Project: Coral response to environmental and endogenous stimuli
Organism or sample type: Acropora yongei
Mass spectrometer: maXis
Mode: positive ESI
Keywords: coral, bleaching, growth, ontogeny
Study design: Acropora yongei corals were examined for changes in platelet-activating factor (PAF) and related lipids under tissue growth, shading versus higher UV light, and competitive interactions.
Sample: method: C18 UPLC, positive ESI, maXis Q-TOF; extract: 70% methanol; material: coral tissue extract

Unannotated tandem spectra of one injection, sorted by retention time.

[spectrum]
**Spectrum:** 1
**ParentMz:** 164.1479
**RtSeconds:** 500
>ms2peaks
103.0496 = 19
120.0783 = 16
133.0740 = 16
134.0973 = 29
135.1031 = 100
136.1194 = 15
147.0907 = 13
148.1144 = 16
149.1198 = 16
150.1193 = 16

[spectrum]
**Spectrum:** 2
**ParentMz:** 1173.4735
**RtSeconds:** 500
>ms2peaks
301.2004 = 15
512.2145 = 11
587.2282 = 100
587.3162 = 10
588.2330 = 44
591.7278 = 13
762.9034 = 11
902.7004 = 10
943.9948 = 14
1095.3401 = 18

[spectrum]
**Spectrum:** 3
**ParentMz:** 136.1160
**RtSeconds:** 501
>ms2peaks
91.0551 = 15
93.0594 = 15
106.0639 = 30
107.0747 = 21
117.0555 = 13
119.0687 = 15
120.0814 = 42
121.0884 = 100
122.0925 = 32
134.0963 = 40

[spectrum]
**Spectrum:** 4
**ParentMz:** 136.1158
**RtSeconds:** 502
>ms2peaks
92.0506 = 9
97.0879 = 12
106.0655 = 36
108.9959 = 13
119.0689 = 9
120.0815 = 22
121.0901 = 100
122.0964 = 18
133.0903 = 11
134.0990 = 24

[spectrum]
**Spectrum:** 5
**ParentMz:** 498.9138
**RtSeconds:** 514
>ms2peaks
158.9640 = 100
167.1120 = 17
189.1365 = 15
226.9540 = 25
240.9300 = 21
287.0375 = 17
288.9288 = 15
387.2048 = 17
457.2269 = 18
496.2749 = 16

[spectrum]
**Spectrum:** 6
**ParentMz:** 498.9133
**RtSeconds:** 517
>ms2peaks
147.0797 = 18
158.9618 = 36
172.1193 = 15
199.1066 = 17
226.9516 = 100
227.9501 = 13
228.9548 = 19
341.1809 = 18
342.1783 = 21
441.8805 = 13

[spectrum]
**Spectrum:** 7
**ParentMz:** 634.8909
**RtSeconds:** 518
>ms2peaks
135.0766 = 15
158.9653 = 22
191.0682 = 15
226.9525 = 100
281.1306 = 14
324.2342 = 13
335.2707 = 16
509.3544 = 15
567.7800 = 14
631.5807 = 15

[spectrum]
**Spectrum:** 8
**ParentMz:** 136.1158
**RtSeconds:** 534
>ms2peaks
92.0620 = 7
93.0692 = 6
106.0654 = 26
110.0643 = 6
118.0612 = 8
120.0814 = 33
121.0898 = 100
122.0935 = 13
134.0954 = 18
136.1131 = 24

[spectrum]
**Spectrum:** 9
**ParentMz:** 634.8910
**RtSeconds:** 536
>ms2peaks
90.9767 = 17
158.9642 = 64
222.1490 = 16
226.9515 = 100
278.8858 = 15
295.1043 = 16
362.9299 = 15
408.8854 = 17
418.7920 = 15
434.8717 = 15

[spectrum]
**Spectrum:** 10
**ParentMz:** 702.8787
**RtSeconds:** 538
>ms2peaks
158.9633 = 16
226.9496 = 100
227.9547 = 17
294.9384 = 31
338.1300 = 17
345.2483 = 18
351.2013 = 16
362.9185 = 29
463.1268 = 17
560.9200 = 17

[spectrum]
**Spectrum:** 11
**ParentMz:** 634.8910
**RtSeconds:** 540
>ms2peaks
132.9874 = 12
140.0864 = 12
158.9649 = 19
205.1537 = 14
226.9532 = 100
238.7487 = 11
329.2407 = 24
330.2474 = 13
349.2247 = 10
515.3067 = 12

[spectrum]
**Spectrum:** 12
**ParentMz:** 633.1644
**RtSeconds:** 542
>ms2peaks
158.9646 = 17
218.1277 = 14
226.9513 = 100
227.9502 = 13
294.9455 = 14
295.9392 = 12
299.2109 = 15
322.2590 = 13
426.1428 = 13
487.3594 = 13

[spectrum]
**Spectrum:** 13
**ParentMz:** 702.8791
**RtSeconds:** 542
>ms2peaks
159.9684 = 15
216.9214 = 14
226.9510 = 100
227.9502 = 15
294.9368 = 21
299.1903 = 14
337.0694 = 15
362.9268 = 21
391.1109 = 14
446.8938 = 14

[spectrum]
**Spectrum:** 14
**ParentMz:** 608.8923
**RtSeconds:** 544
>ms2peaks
158.9609 = 14
200.9518 = 100
226.9567 = 24
249.1508 = 16
265.9665 = 15
317.9327 = 16
336.9277 = 17
337.9101 = 15
540.9693 = 13
607.3500 = 17

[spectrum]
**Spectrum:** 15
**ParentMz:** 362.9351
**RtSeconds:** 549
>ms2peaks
90.9767 = 40
158.9658 = 100
192.1369 = 31
226.9486 = 49
300.8931 = 30
315.1143 = 30
347.1994 = 30
359.4314 = 37
361.1766 = 34
361.2462 = 64

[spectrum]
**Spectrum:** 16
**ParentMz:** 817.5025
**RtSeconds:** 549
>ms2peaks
226.9539 = 100
243.0629 = 67
270.9892 = 53
310.9279 = 45
404.9112 = 58
455.3220 = 55
515.2679 = 48
519.2423 = 55
543.2960 = 49
574.8433 = 43

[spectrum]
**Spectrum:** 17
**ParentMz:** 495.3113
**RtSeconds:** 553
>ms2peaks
158.9636 = 100
209.0772 = 21
216.9249 = 22
304.2519 = 23
363.1623 = 21
395.3068 = 24
403.1083 = 22
408.7981 = 27
425.3431 = 33
493.3091 = 24

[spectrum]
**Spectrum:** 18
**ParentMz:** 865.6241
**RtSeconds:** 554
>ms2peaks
226.9522 = 9
390.8679 = 7
393.2970 = 60
394.3010 = 21
395.3213 = 5
413.2695 = 7
414.2632 = 7
495.3012 = 100
496.3029 = 32
497.3102 = 11

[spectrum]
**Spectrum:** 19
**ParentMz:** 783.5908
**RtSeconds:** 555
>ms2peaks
200.9505 = 10
226.9524 = 7
336.9129 = 7
393.2983 = 100
393.3470 = 8
394.3018 = 24
413.2666 = 56
414.2652 = 15
415.2734 = 8
446.9004 = 8

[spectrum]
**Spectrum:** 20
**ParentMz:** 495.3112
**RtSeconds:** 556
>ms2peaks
121.0619 = 25
158.9651 = 93
198.8988 = 22
226.9531 = 100
267.0984 = 31
289.1383 = 26
293.1828 = 27
343.1213 = 20
493.2378 = 29
493.4323 = 24

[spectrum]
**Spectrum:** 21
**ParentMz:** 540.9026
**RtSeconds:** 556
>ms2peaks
129.9905 = 23
132.9891 = 18
135.0095 = 15
193.1175 = 14
200.9516 = 100
226.9460 = 16
419.1872 = 17
496.2789 = 14
538.2865 = 17
538.8469 = 16

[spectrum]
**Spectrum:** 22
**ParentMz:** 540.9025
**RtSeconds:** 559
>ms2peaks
145.9930 = 16
158.9655 = 15
187.1325 = 14
200.9511 = 100
228.0911 = 16
235.1480 = 17
241.1613 = 19
343.2168 = 16
367.8636 = 15
538.3106 = 18

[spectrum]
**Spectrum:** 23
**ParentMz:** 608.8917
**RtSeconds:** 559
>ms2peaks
139.0347 = 11
150.1265 = 13
158.9664 = 14
200.9514 = 100
226.9513 = 26
270.9737 = 11
310.9171 = 11
336.9308 = 22
413.2630 = 12
607.3823 = 12

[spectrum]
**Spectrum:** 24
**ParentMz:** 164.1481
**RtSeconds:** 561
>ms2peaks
107.0681 = 23
120.0816 = 17
121.0860 = 19
122.1001 = 12
134.0970 = 58
135.0560 = 12
135.1053 = 100
136.1104 = 19
148.1114 = 11
149.1182 = 30

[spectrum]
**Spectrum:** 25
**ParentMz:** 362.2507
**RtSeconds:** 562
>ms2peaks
90.9788 = 38
158.9643 = 100
160.9720 = 36
161.0198 = 38
201.0520 = 38
202.8876 = 29
226.9547 = 36
230.0611 = 36
249.1544 = 47
360.2135 = 36

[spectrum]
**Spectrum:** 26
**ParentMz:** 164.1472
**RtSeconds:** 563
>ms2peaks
107.0825 = 8
108.0795 = 9
122.0935 = 8
133.0972 = 10
134.0976 = 45
135.1049 = 100
147.1089 = 7
148.1084 = 8
149.1183 = 23
164.1449 = 16

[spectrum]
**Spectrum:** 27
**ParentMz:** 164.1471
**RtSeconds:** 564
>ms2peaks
104.0501 = 10
119.0733 = 11
120.0805 = 11
121.0884 = 18
134.0965 = 97
135.1032 = 100
136.1076 = 10
148.1091 = 24
149.1160 = 22
164.1433 = 19

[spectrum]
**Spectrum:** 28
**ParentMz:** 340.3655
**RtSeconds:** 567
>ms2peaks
88.0790 = 100
99.1044 = 83
130.1248 = 74
135.0063 = 74
185.1349 = 95
254.2855 = 64
270.3059 = 70
295.0847 = 65
298.3080 = 88
338.3539 = 58

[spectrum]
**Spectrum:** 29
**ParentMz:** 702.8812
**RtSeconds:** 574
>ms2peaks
158.9639 = 16
200.9505 = 15
216.9274 = 16
226.9519 = 100
227.9576 = 30
228.9640 = 13
252.8716 = 13
294.9406 = 21
362.9310 = 40
430.9159 = 23

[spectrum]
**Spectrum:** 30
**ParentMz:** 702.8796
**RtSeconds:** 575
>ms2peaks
140.9732 = 12
158.9637 = 37
209.0799 = 10
226.9532 = 100
227.9608 = 10
294.9373 = 23
362.9245 = 32
366.8997 = 11
430.9185 = 13
668.3831 = 12

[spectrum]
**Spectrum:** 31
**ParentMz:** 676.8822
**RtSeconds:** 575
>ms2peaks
149.0268 = 12
200.9513 = 100
226.9506 = 30
265.9066 = 11
270.9801 = 15
335.2529 = 11
336.9291 = 18
337.9251 = 11
393.2990 = 11
449.2621 = 10

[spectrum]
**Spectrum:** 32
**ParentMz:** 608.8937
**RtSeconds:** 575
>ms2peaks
135.0051 = 17
158.9584 = 12
200.9525 = 100
226.9509 = 14
249.1891 = 13
268.9611 = 13
388.8439 = 22
465.2155 = 11
541.3687 = 11
547.8336 = 12

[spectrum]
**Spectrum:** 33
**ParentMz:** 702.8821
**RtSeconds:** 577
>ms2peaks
158.9644 = 7
226.7865 = 7
226.9518 = 100
227.9560 = 8
270.9739 = 6
294.9416 = 12
299.0397 = 6
362.9286 = 14
393.2639 = 5
627.3831 = 6

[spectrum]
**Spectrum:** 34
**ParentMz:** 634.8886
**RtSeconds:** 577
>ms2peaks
120.9900 = 7
158.9650 = 9
226.9527 = 100
227.9672 = 7
275.1636 = 7
277.1835 = 12
282.8959 = 7
294.9389 = 12
587.8555 = 7
598.9017 = 7

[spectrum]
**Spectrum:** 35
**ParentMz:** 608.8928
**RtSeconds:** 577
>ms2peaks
177.0872 = 17
200.9515 = 100
226.9538 = 23
268.9410 = 21
291.1529 = 15
322.2492 = 22
336.9299 = 26
340.3191 = 15
355.0729 = 14
405.8261 = 14

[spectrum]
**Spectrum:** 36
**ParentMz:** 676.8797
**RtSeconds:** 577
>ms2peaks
158.9645 = 23
193.0849 = 14
200.9528 = 100
226.9556 = 31
264.1638 = 12
276.9426 = 13
288.9802 = 11
336.9291 = 17
383.9232 = 11
404.9153 = 17

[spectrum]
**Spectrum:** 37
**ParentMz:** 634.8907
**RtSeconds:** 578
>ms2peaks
158.9643 = 11
159.1389 = 7
173.0789 = 7
226.9515 = 100
227.9659 = 7
275.0869 = 7
279.1153 = 7
294.9413 = 15
362.9275 = 16
434.8761 = 8

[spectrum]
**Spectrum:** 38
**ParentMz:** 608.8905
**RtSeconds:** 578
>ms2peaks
200.9545 = 100
201.9579 = 13
215.1546 = 13
226.9493 = 12
302.1200 = 11
335.9013 = 11
336.9305 = 20
432.2531 = 12
463.2166 = 15
605.5175 = 12

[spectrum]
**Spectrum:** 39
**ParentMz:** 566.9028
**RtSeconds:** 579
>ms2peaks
90.9767 = 7
158.9633 = 31
159.9734 = 8
226.9509 = 100
236.9125 = 9
252.9823 = 7
263.0838 = 8
298.9173 = 7
323.1456 = 7
564.5975 = 11

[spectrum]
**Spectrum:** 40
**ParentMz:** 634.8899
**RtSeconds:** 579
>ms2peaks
158.9673 = 16
195.0555 = 6
226.9514 = 100
227.9609 = 12
235.1300 = 7
264.2633 = 7
292.9239 = 8
294.9382 = 17
362.9325 = 9
601.3571 = 6

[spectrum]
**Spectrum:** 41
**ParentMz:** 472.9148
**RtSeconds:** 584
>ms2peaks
103.0112 = 22
132.9648 = 18
137.0055 = 20
158.9706 = 19
171.0036 = 19
200.9494 = 100
209.0708 = 21
238.9108 = 19
319.1333 = 19
349.8969 = 19

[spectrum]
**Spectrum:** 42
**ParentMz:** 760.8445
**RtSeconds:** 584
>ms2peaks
158.9700 = 21
200.9472 = 20
226.9502 = 100
271.9830 = 22
284.9842 = 19
336.9253 = 21
420.7778 = 18
420.8937 = 19
421.9026 = 19
617.5253 = 19

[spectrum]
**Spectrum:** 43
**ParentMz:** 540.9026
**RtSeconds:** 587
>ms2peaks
135.0060 = 30
158.9649 = 30
200.9524 = 100
226.9492 = 24
238.2554 = 16
257.2697 = 18
270.9784 = 19
472.3662 = 17
519.5677 = 17
539.2599 = 18

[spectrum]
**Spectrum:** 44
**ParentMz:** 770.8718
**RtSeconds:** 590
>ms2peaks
158.9619 = 10
226.9531 = 100
227.9568 = 15
294.9357 = 20
362.8586 = 9
362.9283 = 40
430.9173 = 18
447.3575 = 11
455.3314 = 9
466.3021 = 9

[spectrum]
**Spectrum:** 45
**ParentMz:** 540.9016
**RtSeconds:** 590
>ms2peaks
137.0640 = 12
179.1508 = 11
200.9548 = 100
252.8782 = 10
270.9703 = 11
271.0031 = 9
329.1843 = 9
420.8521 = 11
465.2670 = 12
473.2770 = 13

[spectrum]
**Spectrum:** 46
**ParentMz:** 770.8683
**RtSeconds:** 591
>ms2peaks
158.9656 = 54
226.9529 = 100
270.9768 = 20
294.9396 = 28
362.9273 = 72
413.2697 = 25
428.9540 = 19
430.9180 = 37
490.9122 = 17
525.3425 = 19

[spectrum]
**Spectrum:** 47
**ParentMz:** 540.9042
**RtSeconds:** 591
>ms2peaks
129.9891 = 30
135.0041 = 24
151.1480 = 13
158.9671 = 14
200.9519 = 100
226.9498 = 15
239.0835 = 13
337.8596 = 13
483.2348 = 14
497.2766 = 15

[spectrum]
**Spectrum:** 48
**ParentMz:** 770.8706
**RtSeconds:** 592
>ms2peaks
200.9501 = 10
226.9510 = 100
227.9471 = 11
294.9374 = 40
337.1643 = 9
362.9260 = 69
430.8389 = 10
430.9128 = 15
613.4815 = 9
702.8866 = 12

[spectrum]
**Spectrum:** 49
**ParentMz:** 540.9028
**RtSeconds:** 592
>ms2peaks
129.0031 = 20
200.9536 = 100
226.9575 = 24
235.1299 = 18
270.9632 = 18
327.1323 = 21
330.8430 = 19
336.9962 = 24
369.2241 = 20
507.8056 = 21

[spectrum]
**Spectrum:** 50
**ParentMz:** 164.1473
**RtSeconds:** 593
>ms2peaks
108.0835 = 8
120.0796 = 55
121.0834 = 18
133.0750 = 11
133.0890 = 10
134.0968 = 82
135.1046 = 100
136.1086 = 11
148.1117 = 9
149.1203 = 15

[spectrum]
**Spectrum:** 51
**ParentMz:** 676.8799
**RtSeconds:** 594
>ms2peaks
200.9514 = 58
226.9508 = 44
228.9638 = 19
265.9607 = 32
268.9438 = 21
270.9742 = 38
336.9295 = 100
404.9156 = 63
472.9056 = 30
540.8951 = 23

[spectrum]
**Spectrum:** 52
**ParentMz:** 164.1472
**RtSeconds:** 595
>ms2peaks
106.0655 = 13
120.0821 = 22
121.0927 = 8
134.0975 = 82
135.1043 = 100
136.1055 = 8
148.1113 = 45
149.1216 = 27
150.1219 = 12
164.1448 = 27

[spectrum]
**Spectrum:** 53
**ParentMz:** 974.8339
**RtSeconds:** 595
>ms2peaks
158.9698 = 30
226.9524 = 50
228.9521 = 23
362.9306 = 35
430.9165 = 100
438.1906 = 24
498.9072 = 47
566.8869 = 52
567.9107 = 22
634.8767 = 20

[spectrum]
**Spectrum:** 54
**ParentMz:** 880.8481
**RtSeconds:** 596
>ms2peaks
161.1134 = 27
217.0125 = 24
226.9556 = 100
294.9373 = 23
469.9188 = 29
514.8688 = 23
608.8817 = 41
610.9171 = 27
703.8853 = 27
844.6505 = 28

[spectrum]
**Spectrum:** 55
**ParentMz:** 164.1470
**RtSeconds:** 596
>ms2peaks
120.0805 = 28
122.0847 = 6
132.0812 = 8
134.0978 = 68
134.9176 = 7
135.1049 = 100
147.0972 = 8
148.1160 = 12
149.1168 = 15
164.1440 = 23

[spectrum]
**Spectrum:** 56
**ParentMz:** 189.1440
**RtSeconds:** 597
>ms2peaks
106.8996 = 13
132.0966 = 14
134.0997 = 100
135.0996 = 30
148.1078 = 13
149.1199 = 85
150.1200 = 22
159.0903 = 21
159.1219 = 21
174.1292 = 19

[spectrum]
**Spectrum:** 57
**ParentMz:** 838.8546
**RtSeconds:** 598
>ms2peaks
226.9524 = 98
294.9429 = 23
314.1693 = 15
362.9280 = 53
363.9307 = 24
378.9171 = 18
430.9144 = 100
431.9143 = 25
498.9028 = 24
532.1341 = 15

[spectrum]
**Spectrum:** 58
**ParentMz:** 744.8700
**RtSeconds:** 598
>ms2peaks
128.9560 = 20
129.9909 = 25
200.9508 = 35
201.9535 = 21
226.9509 = 33
250.1988 = 19
270.9813 = 18
336.9288 = 100
404.9185 = 48
518.9946 = 20

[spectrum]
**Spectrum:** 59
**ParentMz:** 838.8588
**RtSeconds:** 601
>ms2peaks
226.9509 = 100
265.9584 = 18
294.9400 = 36
362.9274 = 72
430.9153 = 77
431.9144 = 27
437.1850 = 17
455.2209 = 21
498.9026 = 40
566.8815 = 49

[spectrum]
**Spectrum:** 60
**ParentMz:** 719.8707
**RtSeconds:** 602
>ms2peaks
158.9597 = 28
200.9498 = 31
226.9541 = 100
244.9746 = 26
294.9344 = 44
310.9312 = 61
350.2578 = 25
362.9234 = 84
447.8319 = 28
447.8978 = 33

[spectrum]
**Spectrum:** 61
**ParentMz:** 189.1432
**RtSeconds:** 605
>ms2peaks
134.0976 = 100
135.0996 = 12
146.0961 = 15
147.0961 = 15
149.1200 = 62
150.1214 = 12
159.0856 = 13
172.1136 = 14
174.1084 = 15
175.1345 = 11

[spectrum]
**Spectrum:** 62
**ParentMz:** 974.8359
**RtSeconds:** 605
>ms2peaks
135.0045 = 23
226.9502 = 66
294.9500 = 17
307.1173 = 18
362.9205 = 23
430.9136 = 38
566.8845 = 100
596.1398 = 18
634.8783 = 66
723.3020 = 19

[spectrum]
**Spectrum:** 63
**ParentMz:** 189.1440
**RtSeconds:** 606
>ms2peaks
105.0615 = 15
117.0708 = 14
118.0656 = 17
132.0820 = 14
134.0972 = 100
147.1063 = 19
148.1125 = 17
149.1196 = 63
150.1265 = 19
151.1478 = 17

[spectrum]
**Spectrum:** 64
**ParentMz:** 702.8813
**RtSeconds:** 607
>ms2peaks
158.9618 = 19
226.9526 = 100
294.9425 = 13
326.8991 = 6
362.9266 = 42
363.9400 = 6
385.1795 = 6
417.3973 = 6
430.9098 = 17
615.5155 = 5

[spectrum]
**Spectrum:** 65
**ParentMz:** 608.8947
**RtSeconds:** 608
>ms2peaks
158.9643 = 25
200.9524 = 100
202.9564 = 13
226.9516 = 27
336.9294 = 29
358.1581 = 13
389.3465 = 13
393.2975 = 14
493.3052 = 14
605.4380 = 16

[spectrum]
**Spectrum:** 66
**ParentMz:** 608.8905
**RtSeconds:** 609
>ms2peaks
158.9613 = 26
200.9528 = 100
216.9229 = 16
226.9555 = 33
318.8916 = 14
336.9314 = 35
393.2312 = 16
557.8555 = 14
605.3900 = 13
605.8945 = 13

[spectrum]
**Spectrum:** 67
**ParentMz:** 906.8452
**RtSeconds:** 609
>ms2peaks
158.9600 = 21
226.9510 = 100
243.9480 = 14
255.9728 = 13
362.9258 = 54
370.8780 = 13
430.9125 = 70
498.8959 = 32
566.8862 = 18
702.8867 = 16

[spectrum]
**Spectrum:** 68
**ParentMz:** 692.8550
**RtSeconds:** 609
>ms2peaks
158.9656 = 32
200.9505 = 34
216.9202 = 39
226.9518 = 100
311.9378 = 16
352.9032 = 27
366.9048 = 16
384.8624 = 17
421.9135 = 25
623.3947 = 16

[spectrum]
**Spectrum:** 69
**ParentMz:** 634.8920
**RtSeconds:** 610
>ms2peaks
158.9655 = 14
186.1323 = 5
226.9522 = 100
239.9579 = 5
243.9485 = 5
262.1615 = 5
294.9384 = 20
340.9059 = 5
362.9643 = 5
433.2841 = 5

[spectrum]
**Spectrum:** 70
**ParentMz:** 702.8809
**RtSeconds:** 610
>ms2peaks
158.9642 = 11
160.9668 = 5
226.9515 = 100
227.9549 = 5
294.9376 = 14
336.9307 = 5
362.9253 = 28
430.9127 = 9
431.9222 = 6
687.1006 = 5

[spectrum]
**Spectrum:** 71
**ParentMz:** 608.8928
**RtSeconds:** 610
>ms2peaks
158.9599 = 16
180.0841 = 9
200.9526 = 100
226.9511 = 15
265.9611 = 19
269.9913 = 10
270.9743 = 9
336.9301 = 10
522.7997 = 10
606.4093 = 10

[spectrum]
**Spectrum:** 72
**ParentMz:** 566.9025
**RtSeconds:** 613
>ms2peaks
90.9789 = 7
139.0353 = 7
158.9663 = 61
226.9529 = 100
233.1543 = 6
250.1548 = 7
282.2737 = 7
294.9456 = 10
298.9134 = 7
428.3407 = 7

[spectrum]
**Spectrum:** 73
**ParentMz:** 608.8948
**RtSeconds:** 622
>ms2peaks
200.9528 = 100
226.9529 = 27
243.9430 = 7
266.9651 = 7
272.9193 = 7
294.9336 = 9
329.1873 = 7
329.2415 = 8
336.9295 = 21
490.0388 = 8

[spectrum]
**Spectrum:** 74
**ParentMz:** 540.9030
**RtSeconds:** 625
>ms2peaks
90.9791 = 13
129.9875 = 13
132.9863 = 22
158.9625 = 40
185.0904 = 13
200.9508 = 100
226.9483 = 19
235.1352 = 15
243.9409 = 13
265.9602 = 13

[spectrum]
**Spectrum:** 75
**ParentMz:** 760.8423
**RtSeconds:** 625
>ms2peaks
158.9627 = 45
226.9506 = 100
227.0248 = 18
270.9812 = 25
284.9117 = 22
336.9249 = 32
430.9160 = 34
488.9074 = 20
573.4966 = 20
736.9385 = 18

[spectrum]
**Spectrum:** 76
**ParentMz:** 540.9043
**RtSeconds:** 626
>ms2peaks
129.9991 = 16
134.9998 = 28
150.1237 = 20
158.9642 = 31
200.9521 = 100
202.9574 = 15
226.9451 = 30
243.9365 = 21
270.9809 = 16
467.2539 = 15

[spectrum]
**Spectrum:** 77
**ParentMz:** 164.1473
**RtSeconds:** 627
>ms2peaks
94.0631 = 8
118.0667 = 7
120.0815 = 26
134.0973 = 72
135.1042 = 100
136.1076 = 23
146.0961 = 8
148.1127 = 22
149.1202 = 24
164.1459 = 17

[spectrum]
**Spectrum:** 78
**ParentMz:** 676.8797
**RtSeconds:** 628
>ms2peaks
135.0025 = 12
158.9612 = 21
173.0160 = 14
174.9585 = 13
200.9516 = 100
207.0957 = 12
226.9523 = 28
268.9392 = 20
336.9295 = 21
404.9034 = 14

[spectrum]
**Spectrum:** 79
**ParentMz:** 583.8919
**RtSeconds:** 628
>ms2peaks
106.9485 = 20
152.0740 = 19
158.9629 = 31
175.9444 = 23
176.0606 = 55
200.9543 = 18
226.9521 = 100
243.9438 = 31
343.1398 = 18
555.4233 = 21

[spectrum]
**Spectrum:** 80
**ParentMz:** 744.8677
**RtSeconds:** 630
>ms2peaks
158.9626 = 26
200.9537 = 54
226.9539 = 58
243.9485 = 16
265.9614 = 23
268.9453 = 16
336.9298 = 100
362.9190 = 29
404.9042 = 50
434.9017 = 17

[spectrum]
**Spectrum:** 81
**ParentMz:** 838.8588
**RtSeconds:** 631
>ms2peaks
226.9538 = 100
294.9399 = 24
362.9251 = 90
363.9306 = 30
427.8746 = 15
430.9184 = 100
432.9382 = 23
498.8968 = 37
566.8842 = 47
634.8748 = 21

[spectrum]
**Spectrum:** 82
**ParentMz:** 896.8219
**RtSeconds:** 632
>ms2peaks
158.9651 = 39
200.9488 = 30
226.9504 = 100
270.9777 = 28
294.9465 = 25
352.9016 = 22
420.8866 = 30
422.8753 = 22
430.9138 = 27
489.8865 = 34

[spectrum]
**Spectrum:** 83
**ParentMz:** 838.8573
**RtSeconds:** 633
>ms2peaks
91.9857 = 11
158.9643 = 20
226.9516 = 51
294.9385 = 10
362.9252 = 35
363.9298 = 10
430.9129 = 100
498.9049 = 26
519.8780 = 10
566.8788 = 24

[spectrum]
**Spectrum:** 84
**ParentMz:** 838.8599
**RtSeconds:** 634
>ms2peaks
158.9616 = 14
226.9543 = 47
294.9464 = 24
362.9250 = 59
363.9266 = 11
381.2364 = 9
430.9118 = 100
498.9026 = 46
566.8742 = 12
566.9102 = 14

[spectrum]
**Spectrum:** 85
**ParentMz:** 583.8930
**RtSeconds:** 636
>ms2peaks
135.0028 = 25
158.9638 = 35
174.9378 = 12
175.9553 = 19
200.9546 = 16
220.1048 = 13
226.9498 = 100
243.9478 = 26
520.2460 = 18
582.2737 = 13

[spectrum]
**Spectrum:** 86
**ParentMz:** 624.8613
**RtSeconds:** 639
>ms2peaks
158.9678 = 43
200.9568 = 26
216.9232 = 100
218.9226 = 19
226.9539 = 61
248.9355 = 23
270.9736 = 23
285.9373 = 19
311.2982 = 22
555.8058 = 20

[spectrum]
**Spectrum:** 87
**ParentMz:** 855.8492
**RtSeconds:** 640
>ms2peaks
200.9529 = 30
226.9520 = 100
311.9213 = 21
311.9447 = 23
313.9955 = 21
362.9332 = 24
378.9044 = 25
379.9158 = 23
475.9250 = 24
608.8862 = 34

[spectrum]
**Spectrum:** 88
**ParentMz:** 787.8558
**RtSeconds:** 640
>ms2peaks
158.9641 = 24
170.9697 = 22
226.9525 = 100
265.9656 = 24
362.9203 = 46
378.9164 = 37
446.9073 = 40
447.9022 = 32
515.8919 = 28
530.4764 = 23

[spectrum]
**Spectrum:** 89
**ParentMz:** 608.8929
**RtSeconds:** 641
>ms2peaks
158.9631 = 39
197.9776 = 15
200.9520 = 100
200.9811 = 18
226.9520 = 26
263.1805 = 14
283.2559 = 17
329.2341 = 23
336.9283 = 36
357.1485 = 14

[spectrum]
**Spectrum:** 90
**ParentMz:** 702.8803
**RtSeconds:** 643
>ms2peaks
158.9669 = 15
226.8483 = 4
226.9531 = 100
229.9598 = 6
229.9960 = 6
294.9440 = 19
362.9263 = 16
430.9218 = 16
586.8468 = 5
701.2187 = 5

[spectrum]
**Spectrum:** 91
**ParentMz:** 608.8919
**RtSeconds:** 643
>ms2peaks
110.1045 = 15
158.9651 = 21
191.0636 = 12
197.9716 = 14
200.9544 = 100
226.9538 = 25
270.9810 = 20
294.9434 = 13
336.9308 = 18
605.4029 = 11

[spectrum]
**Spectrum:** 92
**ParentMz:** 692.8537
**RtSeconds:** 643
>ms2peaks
158.9639 = 17
200.9599 = 21
216.9277 = 15
218.9215 = 16
226.9527 = 100
352.8980 = 34
362.9252 = 18
420.8876 = 15
472.9020 = 17
570.8622 = 14

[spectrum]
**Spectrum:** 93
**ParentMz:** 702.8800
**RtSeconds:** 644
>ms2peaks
158.9668 = 17
226.9523 = 100
227.9574 = 7
294.9387 = 14
362.9289 = 34
364.9317 = 4
375.9398 = 4
430.9170 = 9
437.2084 = 5
632.8679 = 4

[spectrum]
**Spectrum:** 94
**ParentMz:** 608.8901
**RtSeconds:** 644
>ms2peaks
135.0043 = 13
158.9662 = 18
200.9529 = 100
201.9549 = 14
226.9540 = 22
270.9822 = 16
283.2774 = 9
294.9308 = 10
295.9536 = 10
337.9433 = 10

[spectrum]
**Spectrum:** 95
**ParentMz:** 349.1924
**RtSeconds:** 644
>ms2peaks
129.9818 = 62
235.1244 = 80
275.1998 = 76
347.3413 = 100

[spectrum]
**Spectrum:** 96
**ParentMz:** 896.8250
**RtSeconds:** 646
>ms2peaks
158.9654 = 28
206.1430 = 21
226.9547 = 100
352.8876 = 33
430.9059 = 26
488.8731 = 24
499.9088 = 21
625.8364 = 30
628.1386 = 23
693.8771 = 23

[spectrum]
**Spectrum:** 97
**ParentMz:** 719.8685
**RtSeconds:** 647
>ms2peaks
158.9635 = 19
200.9519 = 17
226.9546 = 100
243.9432 = 34
270.9765 = 17
294.9384 = 17
362.9320 = 48
378.9140 = 22
380.9203 = 18
579.5054 = 17

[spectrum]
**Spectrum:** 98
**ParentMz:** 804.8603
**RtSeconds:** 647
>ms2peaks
139.0209 = 19
158.9699 = 30
226.9548 = 100
227.9503 = 18
269.1352 = 16
294.9337 = 16
362.9272 = 35
430.9168 = 24
656.7896 = 15
702.8291 = 16

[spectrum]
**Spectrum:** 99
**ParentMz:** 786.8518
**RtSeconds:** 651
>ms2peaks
158.9652 = 15
226.9488 = 100
226.9831 = 15
242.9382 = 17
243.9443 = 38
311.9261 = 24
362.9249 = 20
574.8469 = 17
768.2539 = 15
783.6429 = 17

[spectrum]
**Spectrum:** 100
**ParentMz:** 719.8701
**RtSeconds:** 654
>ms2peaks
158.9625 = 33
226.9541 = 100
243.9513 = 20
265.9709 = 22
294.9345 = 19
309.9917 = 23
311.9282 = 31
379.9247 = 22
400.9045 = 20
489.9064 = 20
